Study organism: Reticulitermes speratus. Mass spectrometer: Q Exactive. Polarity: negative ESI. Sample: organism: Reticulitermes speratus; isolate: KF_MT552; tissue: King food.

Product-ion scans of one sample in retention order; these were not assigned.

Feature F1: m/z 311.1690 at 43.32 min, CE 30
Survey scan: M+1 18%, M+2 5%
Peak	MZ	Rel. Int. [%]
1	311.169	100
2	241.742	3
3	183.011	8
4	174.957	3
5	158.976	3
6	86.068	2
7	83.945	2
8	65.971	2

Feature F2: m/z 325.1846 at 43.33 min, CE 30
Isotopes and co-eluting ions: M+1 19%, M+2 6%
Peak	MZ	Rel. Int. [%]
1	325.184	100
2	279.857	11
3	262.224	3
4	248.016	2
5	199.110	2
6	183.012	8
7	73.097	2

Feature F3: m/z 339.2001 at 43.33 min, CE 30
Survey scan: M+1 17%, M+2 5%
Peak	MZ	Rel. Int. [%]
1	339.200	100
2	209.007	4
3	183.011	7
4	120.015	4
5	110.975	3

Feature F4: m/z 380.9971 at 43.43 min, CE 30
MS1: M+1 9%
Peak	MZ	Rel. Int. [%]
1	332.378	84
2	297.157	100
3	150.966	81

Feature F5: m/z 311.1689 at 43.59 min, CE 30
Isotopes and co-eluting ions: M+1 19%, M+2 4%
Peak	MZ	Rel. Int. [%]
1	311.169	100
2	183.011	7
3	139.963	2
4	93.925	2
5	93.861	2
6	69.892	2

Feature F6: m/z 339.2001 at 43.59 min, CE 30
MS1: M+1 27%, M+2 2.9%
Peak	MZ	Rel. Int. [%]
1	339.200	100
2	270.846	3
3	259.918	3
4	183.011	9
5	159.833	3
6	132.857	3
7	83.048	3

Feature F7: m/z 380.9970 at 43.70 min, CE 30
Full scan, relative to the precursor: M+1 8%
Peak	MZ	Rel. Int. [%]
1	230.982	100
2	195.040	92
3	180.989	79

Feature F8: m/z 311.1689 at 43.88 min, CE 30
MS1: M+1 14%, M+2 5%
Peak	MZ	Rel. Int. [%]
1	311.169	100
2	265.068	2
3	183.011	7
4	139.931	2
5	94.049	2
6	64.031	2

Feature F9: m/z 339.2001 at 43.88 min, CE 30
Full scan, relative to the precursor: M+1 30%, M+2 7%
Peak	MZ	Rel. Int. [%]
1	339.200	100
2	184.891	3
3	183.011	7
4	88.899	3
5	88.110	2

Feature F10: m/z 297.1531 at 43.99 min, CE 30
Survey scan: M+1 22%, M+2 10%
Peak	MZ	Rel. Int. [%]
1	297.152	100
2	279.858	7
3	183.138	7
4	183.012	10
5	144.990	19
6	127.996	5
7	94.994	15

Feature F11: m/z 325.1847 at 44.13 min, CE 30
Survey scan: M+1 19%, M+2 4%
Peak	MZ	Rel. Int. [%]
1	325.184	100
2	319.177	3
3	279.855	6
4	183.097	3
5	183.011	7
6	73.020	2

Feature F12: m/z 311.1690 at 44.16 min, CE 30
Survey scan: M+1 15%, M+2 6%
Peak	MZ	Rel. Int. [%]
1	311.169	100
2	183.011	10
3	66.069	2
4	61.011	2

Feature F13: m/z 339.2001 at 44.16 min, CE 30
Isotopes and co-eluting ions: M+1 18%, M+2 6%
Peak	MZ	Rel. Int. [%]
1	339.200	100
2	290.145	3
3	273.506	4
4	183.011	8
5	157.667	3
6	92.137	3
7	91.578	4
8	91.573	6
9	75.724	3
10	71.195	3
11	56.795	3

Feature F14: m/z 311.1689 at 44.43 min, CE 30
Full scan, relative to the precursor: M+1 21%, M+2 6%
Peak	MZ	Rel. Int. [%]
1	311.169	100
2	199.793	2
3	183.011	10
4	81.912	2
5	67.020	2
6	56.913	2

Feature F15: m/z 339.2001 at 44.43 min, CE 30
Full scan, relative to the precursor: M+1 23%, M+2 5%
Peak	MZ	Rel. Int. [%]
1	339.200	100
2	183.011	6
3	163.959	3
4	81.890	3

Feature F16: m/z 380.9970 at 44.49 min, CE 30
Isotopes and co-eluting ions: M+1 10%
Peak	MZ	Rel. Int. [%]
1	237.372	55
2	154.154	41
3	110.588	43
4	91.578	88
5	91.573	100
6	88.360	41
7	75.210	41
8	54.383	33

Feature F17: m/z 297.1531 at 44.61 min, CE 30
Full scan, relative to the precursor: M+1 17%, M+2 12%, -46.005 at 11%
Peak	MZ	Rel. Int. [%]
1	297.153	100
2	245.841	6
3	222.219	6
4	183.139	8
5	183.012	10
6	144.991	16
7	94.993	15

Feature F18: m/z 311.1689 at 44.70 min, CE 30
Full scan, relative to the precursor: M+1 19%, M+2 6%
Peak	MZ	Rel. Int. [%]
1	311.169	100
2	298.696	2
3	221.216	2
4	183.011	7
5	163.820	2
6	158.978	2
7	129.983	2

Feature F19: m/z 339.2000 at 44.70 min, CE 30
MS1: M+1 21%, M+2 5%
Peak	MZ	Rel. Int. [%]
1	339.200	100
2	331.657	4
3	324.060	3
4	288.936	4
5	183.011	6
6	128.159	3

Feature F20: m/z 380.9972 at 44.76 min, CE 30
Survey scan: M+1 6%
Peak	MZ	Rel. Int. [%]
1	361.451	40
2	252.334	33
3	160.609	31
4	157.509	29
5	139.333	33
6	111.569	35
7	91.576	100
8	79.016	26
9	60.274	27

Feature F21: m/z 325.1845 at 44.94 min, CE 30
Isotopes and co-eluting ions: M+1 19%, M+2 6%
Peak	MZ	Rel. Int. [%]
1	325.184	100
2	315.940	2
3	279.857	7
4	261.892	3
5	243.880	3
6	183.011	7
7	172.081	2
8	159.883	3
9	146.871	2

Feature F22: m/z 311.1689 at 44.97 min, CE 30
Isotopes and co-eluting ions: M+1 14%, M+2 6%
Peak	MZ	Rel. Int. [%]
1	311.169	100
2	227.060	3
3	216.008	3
4	205.112	2
5	183.012	10
6	130.982	3
7	71.071	2

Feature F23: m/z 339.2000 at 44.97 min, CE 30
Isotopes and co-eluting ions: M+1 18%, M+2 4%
Peak	MZ	Rel. Int. [%]
1	339.200	100
2	244.303	3
3	183.011	5
4	148.977	3

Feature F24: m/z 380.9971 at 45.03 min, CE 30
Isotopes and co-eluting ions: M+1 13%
Peak	MZ	Rel. Int. [%]
1	180.988	100
2	130.991	86
3	125.129	73
4	119.922	67
5	95.099	75
6	80.092	58
7	69.073	71
8	63.017	67
9	54.960	61

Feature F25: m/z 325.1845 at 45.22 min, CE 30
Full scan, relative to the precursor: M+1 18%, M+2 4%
Peak	MZ	Rel. Int. [%]
1	325.184	100
2	279.857	7
3	261.890	2
4	231.990	2
5	190.052	2
6	183.011	9
7	85.074	2

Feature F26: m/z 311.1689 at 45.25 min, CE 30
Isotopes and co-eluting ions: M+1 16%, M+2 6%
Peak	MZ	Rel. Int. [%]
1	311.169	100
2	267.073	2
3	229.781	2
4	183.011	8
5	82.865	2
6	74.914	2
7	73.942	2
8	52.008	2

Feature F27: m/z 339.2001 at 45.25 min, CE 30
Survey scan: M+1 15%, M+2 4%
Peak	MZ	Rel. Int. [%]
1	339.200	100
2	242.097	3
3	183.011	8
4	164.186	2
5	61.911	3

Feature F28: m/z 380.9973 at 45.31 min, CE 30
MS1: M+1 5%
Peak	MZ	Rel. Int. [%]
1	343.906	100
2	221.190	84
3	180.987	88
4	58.020	63

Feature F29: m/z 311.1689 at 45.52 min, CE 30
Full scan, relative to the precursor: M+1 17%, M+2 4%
Peak	MZ	Rel. Int. [%]
1	311.169	100
2	204.133	2
3	183.010	10
4	158.978	2
5	77.006	2

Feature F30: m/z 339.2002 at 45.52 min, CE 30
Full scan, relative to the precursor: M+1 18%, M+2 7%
Peak	MZ	Rel. Int. [%]
1	339.200	100
2	196.532	3
3	183.011	11
4	176.431	3
5	149.318	4
6	139.567	3
7	125.379	3
8	117.790	3
9	117.779	3
10	91.578	7
11	87.784	2
12	79.779	2
13	73.056	2
14	51.842	3

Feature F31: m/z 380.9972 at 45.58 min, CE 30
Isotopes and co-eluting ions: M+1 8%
Peak	MZ	Rel. Int. [%]
1	203.967	80
2	180.988	100
3	109.037	84
4	98.018	72
5	70.051	64

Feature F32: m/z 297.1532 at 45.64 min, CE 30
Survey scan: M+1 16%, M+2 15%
Peak	MZ	Rel. Int. [%]
1	297.152	100
2	183.010	7
3	144.990	13
4	94.994	15
5	86.958	5
6	85.046	5

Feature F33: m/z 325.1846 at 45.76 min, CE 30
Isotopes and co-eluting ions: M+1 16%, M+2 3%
Peak	MZ	Rel. Int. [%]
1	325.185	100
2	279.857	7
3	183.011	7
4	159.953	2
5	156.941	2
6	141.955	2
7	131.107	2
8	113.127	2

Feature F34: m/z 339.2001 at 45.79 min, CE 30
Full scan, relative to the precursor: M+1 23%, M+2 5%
Peak	MZ	Rel. Int. [%]
1	339.200	100
2	334.863	3
3	183.011	6
4	68.009	2

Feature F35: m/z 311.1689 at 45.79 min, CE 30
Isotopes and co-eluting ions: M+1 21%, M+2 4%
Peak	MZ	Rel. Int. [%]
1	311.169	100
2	296.975	2
3	274.277	2
4	192.186	2
5	183.010	7
6	132.825	2

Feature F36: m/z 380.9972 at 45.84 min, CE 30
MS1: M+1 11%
Peak	MZ	Rel. Int. [%]
1	276.991	50
2	262.947	60
3	254.988	57
4	230.984	100
5	180.989	79
6	174.909	53
7	130.991	62
8	126.158	50

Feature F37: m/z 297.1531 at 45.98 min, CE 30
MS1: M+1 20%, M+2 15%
Peak	MZ	Rel. Int. [%]
1	297.153	100
2	224.791	5
3	183.011	9
4	162.963	5
5	144.990	14
6	137.878	4
7	131.992	6
8	97.015	5
9	94.993	12
10	94.939	4
11	65.052	4

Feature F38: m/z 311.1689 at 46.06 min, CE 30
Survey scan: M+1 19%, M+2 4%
Peak	MZ	Rel. Int. [%]
1	311.169	100
2	206.467	2
3	183.011	7
4	175.740	2
5	147.487	2
6	100.846	2
7	91.576	4
8	76.440	2
9	67.609	2

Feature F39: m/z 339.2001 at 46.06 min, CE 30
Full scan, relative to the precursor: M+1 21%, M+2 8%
Peak	MZ	Rel. Int. [%]
1	339.200	100
2	311.702	4
3	275.330	3
4	194.200	4
5	183.011	11
6	88.030	3

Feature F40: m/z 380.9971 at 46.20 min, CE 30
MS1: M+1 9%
Peak	MZ	Rel. Int. [%]
1	221.247	67
2	180.989	100
3	130.991	80
4	91.030	54

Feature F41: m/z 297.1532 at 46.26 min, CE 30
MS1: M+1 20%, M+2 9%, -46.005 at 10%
Peak	MZ	Rel. Int. [%]
1	297.153	100
2	290.311	5
3	239.760	6
4	198.254	5
5	183.011	9
6	181.037	5
7	144.991	13
8	122.837	5
9	94.993	13
10	75.101	4
11	73.971	4

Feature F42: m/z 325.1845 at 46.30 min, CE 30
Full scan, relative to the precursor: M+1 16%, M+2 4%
Peak	MZ	Rel. Int. [%]
1	325.184	100
2	279.857	8
3	183.011	7
4	83.989	2

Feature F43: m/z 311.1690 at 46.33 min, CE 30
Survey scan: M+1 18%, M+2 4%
Peak	MZ	Rel. Int. [%]
1	311.169	100
2	220.891	2
3	183.011	8

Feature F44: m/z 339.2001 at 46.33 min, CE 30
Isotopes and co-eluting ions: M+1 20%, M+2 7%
Peak	MZ	Rel. Int. [%]
1	339.200	100
2	248.153	3
3	183.011	7
4	161.046	3
5	126.837	2
6	115.863	2
7	101.994	2
8	100.901	2

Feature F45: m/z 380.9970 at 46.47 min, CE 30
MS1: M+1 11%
Peak	MZ	Rel. Int. [%]
1	169.974	99
2	130.991	100
3	57.015	87

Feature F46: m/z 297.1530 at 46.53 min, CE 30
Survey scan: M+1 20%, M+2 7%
Peak	MZ	Rel. Int. [%]
1	297.153	100
2	204.168	4
3	183.012	8
4	144.990	12
5	94.993	14
6	92.895	4

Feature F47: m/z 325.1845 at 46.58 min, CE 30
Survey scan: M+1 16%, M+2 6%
Peak	MZ	Rel. Int. [%]
1	325.184	100
2	279.857	6
3	183.011	7
4	126.898	2

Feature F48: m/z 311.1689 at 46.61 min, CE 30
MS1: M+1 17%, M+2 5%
Peak	MZ	Rel. Int. [%]
1	311.169	100
2	289.317	2
3	183.011	8
4	107.113	2
5	91.870	2
6	79.038	2
7	58.941	2

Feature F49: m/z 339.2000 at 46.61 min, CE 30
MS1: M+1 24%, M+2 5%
Peak	MZ	Rel. Int. [%]
1	339.200	100
2	183.011	10
3	120.022	3
4	101.110	3

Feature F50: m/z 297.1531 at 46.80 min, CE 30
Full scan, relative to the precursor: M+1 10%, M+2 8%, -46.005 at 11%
Peak	MZ	Rel. Int. [%]
1	297.153	100
2	243.033	4
3	205.163	5
4	183.011	8
5	144.990	9
6	94.993	9
7	58.073	4

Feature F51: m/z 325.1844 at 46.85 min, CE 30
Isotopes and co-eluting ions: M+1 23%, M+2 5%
Peak	MZ	Rel. Int. [%]
1	325.184	100
2	280.018	2
3	279.857	6
4	183.011	5
5	54.010	1

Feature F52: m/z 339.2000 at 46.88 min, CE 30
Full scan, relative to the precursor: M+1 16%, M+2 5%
Peak	MZ	Rel. Int. [%]
1	339.200	100
2	278.090	3
3	183.011	7
4	177.131	3
5	71.028	2
6	63.962	3

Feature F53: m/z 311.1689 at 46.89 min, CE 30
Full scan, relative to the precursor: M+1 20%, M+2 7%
Peak	MZ	Rel. Int. [%]
1	311.169	100
2	302.740	2
3	183.011	11
4	61.934	2

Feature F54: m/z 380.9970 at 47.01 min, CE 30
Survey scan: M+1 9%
Peak	MZ	Rel. Int. [%]
1	348.941	100
2	209.155	100
3	204.160	88
4	180.988	98
5	130.991	96

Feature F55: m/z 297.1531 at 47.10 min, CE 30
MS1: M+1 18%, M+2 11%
Peak	MZ	Rel. Int. [%]
1	297.153	100
2	183.011	6
3	144.991	12
4	94.994	18
5	69.017	4

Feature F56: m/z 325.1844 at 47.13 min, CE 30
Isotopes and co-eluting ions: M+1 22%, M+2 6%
Peak	MZ	Rel. Int. [%]
1	325.184	100
2	279.856	6
3	208.085	2
4	183.011	7
5	175.881	2
6	153.190	2
7	141.137	2
8	94.929	2
9	76.986	2
10	61.986	2

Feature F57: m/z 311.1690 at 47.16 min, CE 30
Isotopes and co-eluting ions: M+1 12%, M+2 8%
Peak	MZ	Rel. Int. [%]
1	311.169	100
2	309.299	2
3	301.026	2
4	208.803	2
5	183.011	7
6	128.995	2
7	119.025	2

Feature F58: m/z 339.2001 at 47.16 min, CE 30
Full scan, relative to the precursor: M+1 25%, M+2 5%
Peak	MZ	Rel. Int. [%]
1	339.200	100
2	233.144	3
3	183.011	12

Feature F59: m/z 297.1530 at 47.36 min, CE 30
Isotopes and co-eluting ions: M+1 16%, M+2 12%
Peak	MZ	Rel. Int. [%]
1	297.153	100
2	226.042	5
3	183.011	8
4	144.991	14
5	94.994	11
6	81.879	6

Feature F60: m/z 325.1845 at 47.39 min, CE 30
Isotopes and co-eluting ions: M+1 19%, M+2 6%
Peak	MZ	Rel. Int. [%]
1	325.184	100
2	313.327	2
3	279.857	6
4	183.011	7
5	108.141	2
6	76.045	2

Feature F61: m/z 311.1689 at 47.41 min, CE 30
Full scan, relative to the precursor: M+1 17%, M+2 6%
Peak	MZ	Rel. Int. [%]
1	311.169	100
2	295.232	2
3	292.005	2
4	223.942	1
5	216.008	2
6	183.907	2
7	183.010	8
8	126.960	2
9	107.111	2

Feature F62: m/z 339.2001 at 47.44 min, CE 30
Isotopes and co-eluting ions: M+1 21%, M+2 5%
Peak	MZ	Rel. Int. [%]
1	339.200	100
2	231.312	3
3	219.713	3
4	183.011	7
5	134.357	3
6	126.384	3
7	92.967	3
8	91.575	10
9	57.101	2
10	52.774	3

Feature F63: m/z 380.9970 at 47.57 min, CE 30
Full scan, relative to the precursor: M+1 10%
Peak	MZ	Rel. Int. [%]
1	380.993	33
2	161.072	30
3	139.478	27
4	138.194	28
5	95.405	30
6	91.576	100
7	80.348	25
8	64.402	24
9	57.268	26
10	52.845	24
11	51.435	19

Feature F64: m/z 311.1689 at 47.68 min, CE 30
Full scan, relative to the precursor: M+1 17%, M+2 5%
Peak	MZ	Rel. Int. [%]
1	311.169	100
2	249.907	2
3	196.887	2
4	183.011	8
5	143.091	2
6	66.097	2

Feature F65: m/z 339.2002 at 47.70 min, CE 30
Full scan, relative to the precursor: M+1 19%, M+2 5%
Peak	MZ	Rel. Int. [%]
1	339.200	100
2	295.737	3
3	268.215	2
4	183.012	8
5	168.856	3

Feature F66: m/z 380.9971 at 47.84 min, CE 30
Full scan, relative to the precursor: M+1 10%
Peak	MZ	Rel. Int. [%]
1	180.989	100
2	173.171	90
3	136.151	89
4	130.992	73
5	60.979	69
6	50.034	75

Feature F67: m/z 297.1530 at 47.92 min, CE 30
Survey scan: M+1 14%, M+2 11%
Peak	MZ	Rel. Int. [%]
1	297.153	100
2	183.011	6
3	144.990	14
4	94.994	12
5	87.861	5
6	57.914	5

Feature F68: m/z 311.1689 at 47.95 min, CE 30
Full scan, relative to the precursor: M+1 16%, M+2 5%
Peak	MZ	Rel. Int. [%]
1	311.169	100
2	183.011	9
3	65.907	2
4	59.020	1

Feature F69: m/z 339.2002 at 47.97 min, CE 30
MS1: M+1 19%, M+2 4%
Peak	MZ	Rel. Int. [%]
1	339.200	100
2	197.260	2
3	183.011	8
4	158.247	2
5	118.156	2
6	117.217	2
7	115.691	2
8	114.677	2
9	91.575	6
10	59.669	2
11	55.217	2

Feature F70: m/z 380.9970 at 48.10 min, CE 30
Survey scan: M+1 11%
Peak	MZ	Rel. Int. [%]
1	259.123	83
2	234.217	90
3	133.077	69
4	130.991	100
5	121.950	80
6	106.943	72
7	69.927	72

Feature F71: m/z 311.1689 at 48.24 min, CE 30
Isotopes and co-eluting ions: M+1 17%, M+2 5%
Peak	MZ	Rel. Int. [%]
1	311.169	100
2	192.055	1
3	183.011	9
4	112.958	1
5	55.975	1

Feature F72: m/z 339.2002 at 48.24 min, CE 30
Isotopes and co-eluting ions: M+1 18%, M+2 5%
Peak	MZ	Rel. Int. [%]
1	339.200	100
2	276.056	3
3	200.448	3
4	183.011	10
5	139.436	3
6	91.576	6
7	91.196	3
8	57.743	3
9	52.690	2

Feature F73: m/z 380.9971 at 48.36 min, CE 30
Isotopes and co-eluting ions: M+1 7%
Peak	MZ	Rel. Int. [%]
1	348.937	89
2	130.992	100
3	62.043	69

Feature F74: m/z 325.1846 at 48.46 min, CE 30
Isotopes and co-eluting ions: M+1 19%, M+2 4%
Peak	MZ	Rel. Int. [%]
1	325.184	100
2	279.856	3
3	262.232	2
4	192.987	2
5	183.011	7
6	164.096	2
7	83.109	2
8	82.921	1
